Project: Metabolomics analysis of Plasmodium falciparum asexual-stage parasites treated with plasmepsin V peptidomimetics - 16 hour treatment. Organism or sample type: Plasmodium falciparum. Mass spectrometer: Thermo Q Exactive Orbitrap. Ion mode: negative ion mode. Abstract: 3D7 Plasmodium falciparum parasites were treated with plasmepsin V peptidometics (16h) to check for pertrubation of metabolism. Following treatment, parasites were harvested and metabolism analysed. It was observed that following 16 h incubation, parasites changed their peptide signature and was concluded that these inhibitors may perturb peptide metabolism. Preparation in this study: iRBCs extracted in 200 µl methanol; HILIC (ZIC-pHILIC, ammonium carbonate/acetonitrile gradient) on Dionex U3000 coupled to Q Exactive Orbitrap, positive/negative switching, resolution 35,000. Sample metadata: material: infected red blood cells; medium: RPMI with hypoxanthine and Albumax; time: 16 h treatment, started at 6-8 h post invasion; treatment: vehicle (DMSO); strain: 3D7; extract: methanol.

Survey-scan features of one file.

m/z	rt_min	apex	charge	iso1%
195.051	13.81	1.7e7	1	7
217.048	13.83	3.7e7	1	7
197.808	13.84	3.9e6	-	-
195.811	13.84	3.2e6	-	-
165.040	13.84	2.1e6	1	6
199.805	13.84	1.9e6	-	-
160.842	13.84	4.7e5	-	-
201.802	13.84	3.7e5	-	-
471.105	13.86	6.2e5	-	-
507.082	13.91	4.6e5	1	18
256.767	13.95	3.8e5	-	-
373.209	13.97	4.3e5	1	22
275.054	13.98	4.3e6	1	9
246.057	13.98	3.8e5	-	-
166.028	14.00	6.2e5	1	5
332.697	14.00	5.4e5	-	-
334.694	14.00	4.9e5	-	-
260.761	14.00	3.7e5	-	-
258.764	14.02	5.4e5	-	-
245.078	14.05	1.3e6	-	-
130.051	14.06	1.5e6	-	-
263.134	14.06	7.5e5	1	14
184.832	14.08	4.9e5	-	-
215.011	14.09	8.4e5	-	-
215.050	14.09	7.0e5	-	-
191.056	14.09	6.6e5	1	5
182.834	14.09	4.3e5	-	-
216.036	14.11	7.5e6	-	-
110.899	14.11	2.1e6	-	-
275.088	14.11	1.4e6	-	-
215.067	14.11	5.1e5	-	-
112.896	14.11	4.8e5	-	-
214.993	14.12	4.0e5	-	-
96.970	14.14	1.7e7	-	-
215.033	14.16	1.1e8	-	-
217.030	14.16	3.6e7	1	8
98.967	14.16	6.9e6	-	-
108.902	14.16	3.0e6	-	-
170.833	14.16	6.2e5	-	-
713.475	14.17	3.8e6	-	-
261.137	14.17	2.1e6	-	-
88.040	14.17	1.2e6	-	-
272.089	14.17	5.5e5	-	-
89.024	14.17	4.7e5	-	-
168.036	14.17	4.5e5	-	-
172.831	14.17	4.5e5	-	-
168.836	14.17	4.0e5	-	-
489.303	14.19	3.7e6	-	-
380.009	14.19	7.1e5	1	17
215.016	14.19	5.6e5	-	-
306.077	14.20	2.7e7	1	13
166.039	14.20	1.1e6	-	-
215.054	14.20	8.5e5	-	-
219.034	14.20	5.6e5	-	-
130.062	14.22	3.3e6	1	5
344.032	14.22	2.1e6	1	14
714.478	14.22	1.6e6	-	-
152.535	14.22	7.8e5	2	13
715.474	14.23	1.6e6	1	40
88.040	14.23	1.3e6	1	7
417.965	14.23	4.8e5	1	7
487.305	14.25	1.0e7	1	28
490.306	14.25	1.0e6	1	18
203.995	14.25	5.8e5	-	-
134.865	14.25	3.8e5	-	-
90.936	14.26	7.8e5	-	-
197.808	14.28	9.4e5	-	-
195.811	14.28	7.5e5	-	-
136.923	14.28	5.8e5	-	-
199.805	14.28	5.2e5	-	-
168.018	14.28	4.0e5	-	-
188.056	14.30	4.6e5	-	-
95.986	14.33	3.8e5	-	-
134.926	14.34	1.4e6	-	-
168.043	14.34	4.8e5	-	-
118.051	14.37	1.0e6	1	7
244.059	14.39	2.1e6	1	7
298.114	14.39	7.8e5	1	11
182.059	14.40	7.4e5	1	6
90.936	14.42	5.3e5	-	-
228.848	14.42	3.7e5	-	-
154.062	14.55	2.6e6	-	-
247.093	14.58	6.7e5	1	12
334.126	14.59	4.6e5	1	17
421.870	14.59	3.8e5	-	-
321.914	14.61	1.2e6	1	7
95.986	14.61	9.1e5	-	-
146.046	14.63	3.2e7	1	6
239.968	14.63	1.5e6	1	6
102.056	14.63	4.3e5	-	-
531.255	14.63	3.7e5	1	25
184.002	14.64	7.6e6	1	5
128.035	14.64	1.9e6	1	6
283.958	14.64	7.7e5	-	-
331.055	14.64	5.0e5	1	14
364.065	14.66	7.5e5	1	14
359.119	14.66	3.9e5	-	-
179.056	14.69	2.9e6	1	8
161.046	14.69	7.1e5	1	9
143.035	14.69	5.3e5	1	5
